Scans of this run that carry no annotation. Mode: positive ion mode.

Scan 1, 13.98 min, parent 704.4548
704.4576 <100.00>
683.4796 <3.37>
569.3778 <1.17>
430.9146 <1.49>
362.9250 <2.57>
226.9518 <8.45>
158.9637 <1.96>
135.0792 <1.53>
133.0637 <1.29>
129.0531 <1.70>
121.0908 <2.51>
120.0879 <13.50>
119.0841 <40.15>
111.0418 <1.26>

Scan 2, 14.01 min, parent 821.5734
723.5009 <6.74>
722.4988 <16.15>
682.4753 <5.91>
681.4712 <14.86>
680.4566 <2.05>
679.4550 <4.16>
588.4274 <2.06>
545.3834 <2.44>
413.3266 <2.78>
146.0952 <3.21>
142.1150 <6.45>
141.1124 <100.00>
135.0790 <2.23>
133.0633 <3.46>
120.0875 <5.27>
119.0841 <51.76>
112.0853 <29.59>
98.0695 <5.53>

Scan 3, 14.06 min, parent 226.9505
209.1631 <14.92>
207.0599 <16.93>
203.9026 <14.51>
178.9579 <14.11>
159.9476 <33.86>
158.9647 <15.32>
156.0071 <18.14>
155.9749 <21.37>
141.9348 <28.22>
138.9682 <24.60>
137.9638 <27.42>
134.0911 <16.13>
129.9830 <16.93>
128.9623 <15.32>
128.9253 <22.99>
126.9669 <33.86>
120.0539 <18.14>
118.9647 <21.78>
118.0624 <37.50>
117.9603 <16.53>
117.0546 <18.96>
116.9737 <18.14>
114.0896 <18.54>
113.9405 <15.32>
109.1034 <21.37>
108.9584 <14.92>
97.9353 <17.74>
96.9352 <100.00>

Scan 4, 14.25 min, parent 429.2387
427.3984 <2.52>
311.2914 <9.28>
228.9467 <3.38>
227.9560 <3.30>
226.9512 <79.64>
219.1046 <2.10>
184.8871 <3.34>
159.9676 <5.49>
158.9641 <100.00>
156.9515 <2.60>
137.1302 <2.15>
133.0836 <3.88>
129.9855 <6.32>
95.0826 <3.80>

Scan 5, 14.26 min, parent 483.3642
483.3693 <100.00>
481.3414 <23.88>
480.3651 <13.13>
479.9803 <15.53>
479.3716 <14.33>
405.8224 <11.94>
367.3528 <53.42>
284.1787 <21.79>
283.1730 <52.54>
266.0999 <14.33>
256.1010 <12.84>
252.9884 <12.54>
241.1414 <26.27>
226.9502 <14.33>
225.0618 <12.84>
195.1231 <13.73>
191.1826 <13.13>
177.1132 <21.79>
158.9633 <45.36>
147.0040 <11.94>
145.9601 <14.33>
142.1126 <23.28>
141.1123 <32.54>
141.0683 <21.50>
137.1304 <16.42>
133.0852 <69.24>
129.9854 <45.07>
105.0674 <18.81>

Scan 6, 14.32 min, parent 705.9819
705.9866 <11.21>
704.4595 <9.01>
704.0114 <6.26>
703.5252 <8.54>
703.4528 <17.91>
642.9230 <4.03>
642.4230 <2.64>
566.8918 <3.74>
498.9036 <4.57>
432.9173 <3.11>
431.9166 <4.63>
430.9155 <41.24>
365.1380 <2.46>
363.9289 <2.85>
362.9262 <37.08>
294.9390 <9.64>
265.9630 <3.68>
262.1210 <3.05>
242.9260 <2.37>
227.9588 <2.58>
226.9508 <100.00>
188.1035 <3.05>
177.1113 <4.71>
166.0898 <2.55>
158.9652 <4.65>
141.1111 <4.74>
133.0854 <8.06>
117.0881 <2.40>

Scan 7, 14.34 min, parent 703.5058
703.5099 <3.06>
701.5239 <2.69>
665.4373 <2.53>
634.8727 <2.09>
566.8914 <6.06>
498.9037 <5.28>
431.9173 <4.41>
430.9143 <52.93>
363.9272 <2.69>
362.9269 <38.55>
294.9383 <13.04>
265.9632 <5.30>
227.9566 <2.01>
226.9515 <100.00>
184.0728 <2.95>
177.1119 <4.28>
158.9634 <9.01>
141.1111 <2.14>
135.0001 <2.30>
133.0854 <5.69>
119.0847 <10.24>

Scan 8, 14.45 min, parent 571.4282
571.4304 <52.20>
569.3154 <11.20>
565.8913 <24.71>
565.3945 <34.06>
563.4167 <43.95>
562.9178 <44.56>
439.2533 <17.53>
436.7757 <26.71>
372.2308 <13.59>
371.2266 <24.10>
362.9279 <13.75>
311.2957 <10.42>
265.9590 <11.27>
265.1616 <11.12>
243.1528 <12.89>
232.1307 <12.43>
227.9557 <20.85>
226.9516 <100.00>
221.1361 <31.74>
210.1177 <18.23>
199.1265 <18.53>
188.1002 <14.28>
177.1116 <70.41>
166.0892 <38.23>
158.9642 <25.10>
144.0757 <25.17>
133.0847 <99.76>
97.0993 <14.60>

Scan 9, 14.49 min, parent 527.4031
527.4026 <27.51>
521.8718 <22.06>
521.3679 <38.84>
519.3924 <18.95>
518.8931 <26.95>
490.4304 <18.85>
489.4287 <39.50>
395.2278 <30.25>
384.2351 <15.27>
327.2020 <40.99>
320.8628 <10.93>
265.1660 <10.84>
254.1424 <12.07>
232.1291 <19.79>
226.9512 <57.86>
221.1376 <17.43>
210.1136 <13.29>
205.1079 <15.37>
199.1247 <27.91>
188.1035 <23.38>
177.1118 <49.00>
168.1077 <12.07>
166.0893 <28.27>
158.9645 <31.47>
155.0985 <15.27>
144.0751 <16.31>
133.0846 <100.00>
117.0891 <18.66>

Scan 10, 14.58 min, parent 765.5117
667.4415 <4.34>
666.4360 <11.44>
626.4124 <4.97>
625.4086 <11.54>
623.3932 <3.02>
532.3632 <2.70>
362.9256 <3.57>
357.2625 <2.11>
226.9509 <9.12>
158.9633 <2.26>
142.1147 <7.30>
141.1123 <100.00>
120.0879 <2.28>
119.0841 <42.63>
112.0855 <31.45>
98.0692 <4.51>

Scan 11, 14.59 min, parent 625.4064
623.5232 <2.56>
608.3878 <3.79>
607.3929 <17.52>
552.3345 <6.43>
551.3262 <14.38>
496.2711 <6.09>
495.2644 <26.42>
493.4281 <2.46>
489.4263 <4.68>
440.2071 <3.37>
439.2028 <9.05>
420.8831 <2.30>
383.1428 <3.48>
352.9016 <2.54>
226.9503 <17.83>
218.9176 <2.35>
216.9216 <6.70>
177.1137 <2.56>
158.9639 <8.60>
157.1007 <2.90>
157.0811 <2.40>
135.0816 <3.53>
133.0835 <3.19>
129.9858 <3.35>
129.0544 <2.61>
120.0877 <12.05>
119.0843 <100.00>
111.0419 <3.29>

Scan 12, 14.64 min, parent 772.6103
772.6169 <15.76>
756.5886 <4.17>
755.5839 <6.25>
498.8977 <2.36>
430.9142 <20.17>
363.9267 <3.54>
362.9272 <28.78>
355.0730 <2.74>
341.3434 <4.35>
294.9381 <5.85>
283.2602 <6.25>
265.9632 <5.13>
265.1686 <2.56>
243.9378 <3.00>
228.9549 <3.28>
227.9555 <6.40>
226.9517 <100.00>
221.1370 <5.50>
205.1445 <2.68>
177.1123 <13.71>
158.9642 <24.34>
141.1619 <2.82>
133.0850 <29.71>
129.9867 <2.88>
127.1455 <3.02>
113.1309 <2.53>
101.0687 <7.84>
97.0993 <3.31>

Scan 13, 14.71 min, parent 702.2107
699.4218 <3.82>
445.1209 <6.89>
430.9142 <14.51>
429.0878 <10.30>
373.1024 <7.89>
372.1006 <5.80>
371.1019 <16.76>
362.9257 <27.32>
359.0298 <4.07>
358.0672 <4.62>
357.0666 <7.01>
356.0729 <10.55>
355.0704 <26.76>
341.0179 <9.55>
300.0614 <4.48>
299.0601 <6.76>
298.0826 <4.30>
294.9361 <7.67>
281.0491 <13.96>
266.9990 <6.89>
227.9576 <7.43>
226.9512 <100.00>
223.0649 <17.58>
158.9642 <21.26>
133.0853 <4.96>
129.9874 <5.25>
120.0885 <3.91>
119.0842 <42.02>

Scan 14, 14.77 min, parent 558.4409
558.4412 <100.00>
555.4182 <7.41>
494.4280 <9.35>
493.4237 <45.60>
458.2509 <8.18>
371.2275 <11.17>
357.1427 <8.70>
352.9037 <6.88>
327.2116 <7.53>
284.9114 <8.70>
281.2923 <8.96>
265.9610 <26.36>
227.9571 <11.69>
226.9788 <7.79>
226.9510 <69.10>
216.9232 <31.82>
197.9732 <11.95>
195.1180 <10.26>
177.1114 <15.07>
158.9638 <41.45>
151.0951 <12.47>
142.1159 <14.16>
141.1130 <83.41>
135.0026 <8.05>
133.0839 <45.45>
129.9861 <37.03>
112.0862 <8.18>
103.0189 <10.00>

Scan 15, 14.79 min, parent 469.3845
469.3843 <100.00>
467.5323 <2.21>
467.3916 <2.49>
466.5336 <2.89>
287.1733 <5.20>
283.1758 <7.02>
265.9621 <20.85>
226.9522 <5.20>
211.2043 <2.32>
197.9758 <12.29>
193.1955 <2.32>
180.0739 <1.82>
177.1115 <1.89>
177.0081 <1.71>
175.1512 <1.60>
158.9634 <8.34>
155.1804 <1.89>
141.1236 <1.96>
135.1188 <1.92>
134.0844 <2.10>
133.0837 <4.85>
130.9905 <5.70>
129.9861 <41.24>
123.1146 <2.03>
105.0697 <1.71>
104.9693 <2.99>
97.1034 <2.03>
95.0824 <2.53>

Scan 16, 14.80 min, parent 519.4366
519.4362 <100.00>
517.4940 <1.75>
517.4473 <2.00>
517.3713 <5.05>
516.4489 <2.63>
516.3450 <2.10>
515.4431 <4.42>
483.3897 <2.03>
426.6843 <2.24>
389.2242 <2.73>
385.4620 <1.93>
320.8636 <2.66>
244.9234 <3.33>
243.9404 <12.72>
227.9505 <2.31>
227.2003 <2.94>
226.9511 <24.93>
184.8893 <3.33>
158.9629 <20.64>
151.0952 <2.21>
149.1312 <3.01>
147.0792 <1.72>
137.1306 <1.79>
133.0849 <2.17>
124.0710 <1.82>
108.9447 <2.31>
107.9651 <4.91>
106.9550 <1.86>

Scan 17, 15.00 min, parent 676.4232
676.4255 <100.00>
521.3702 <1.94>
520.3726 <2.02>
387.3004 <2.78>
386.2993 <4.09>
385.2946 <2.45>
265.9620 <3.56>
241.2427 <1.11>
240.2398 <2.80>
239.2360 <4.07>
226.9514 <3.53>
158.9642 <1.73>
136.0832 <1.99>
135.0795 <2.26>
129.0539 <1.88>
121.0912 <1.12>
120.0877 <6.82>
119.0839 <17.51>
111.0431 <1.56>
95.0842 <1.61>

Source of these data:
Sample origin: Xenorhabdus
Mass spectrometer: impact
Preparation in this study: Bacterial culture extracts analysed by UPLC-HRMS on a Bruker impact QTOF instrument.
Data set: Xenorhabdus Photorhabdus GoetheUni
Accession: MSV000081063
